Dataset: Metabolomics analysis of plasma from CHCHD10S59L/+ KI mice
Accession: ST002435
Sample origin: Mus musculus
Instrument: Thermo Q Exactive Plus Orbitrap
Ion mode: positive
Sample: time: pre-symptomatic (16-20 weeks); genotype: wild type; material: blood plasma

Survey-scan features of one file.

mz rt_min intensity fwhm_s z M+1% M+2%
141.091 1.22 3.0e6 4 - - -
172.134 1.23 3.1e8 3 1 10 1
170.118 1.23 1.9e8 3 1 11 -
109.102 1.23 1.5e8 3 1 9 -
153.091 1.23 7.9e7 3 1 10 1
135.081 1.23 7.3e7 3 1 10 -
142.123 1.23 6.0e7 3 1 9 -
125.097 1.23 4.5e7 3 1 10 -
659.523 1.23 3.3e7 2 1 35 10
107.086 1.23 3.1e7 3 - - -
173.118 1.23 2.9e7 3 - - -
171.102 1.23 2.2e7 4 1 10 -
93.071 1.23 1.5e7 3 1 10 -
119.086 1.23 1.4e7 3 1 12 -
81.071 1.23 1.3e7 3 1 9 -
182.154 1.23 1.3e7 3 1 17 -
611.538 1.23 1.3e7 3 1 44 8
117.070 1.23 1.2e7 2 1 14 23
91.055 1.23 9.0e6 6 1 13 -
97.102 1.23 8.0e6 3 - - -
114.092 1.23 7.0e6 3 - - -
193.123 1.23 6.4e6 3 - - -
165.128 1.23 6.1e6 3 - - -
79.055 1.23 5.8e6 2 - - -
158.118 1.23 5.8e6 5 - - -
198.149 1.23 5.6e6 3 - - -
415.213 1.23 4.8e6 3 1 35 -
212.201 1.23 4.3e6 3 - - -
561.537 1.23 4.1e6 2 1 42 -
175.112 1.23 3.7e6 4 - - -
115.055 1.23 3.5e6 4 - - -
352.249 1.23 3.4e6 5 - - -
286.302 1.23 3.3e6 3 - - -
375.323 1.23 3.2e6 5 - - -
336.291 1.23 3.1e6 2 - - -
143.107 1.23 2.6e6 3 - - -
256.264 1.23 4.3e8 3 1 16 2
188.129 1.23 1.3e8 3 1 9 1
155.107 1.23 1.1e8 3 1 10 2
152.107 1.23 2.7e7 3 1 11 -
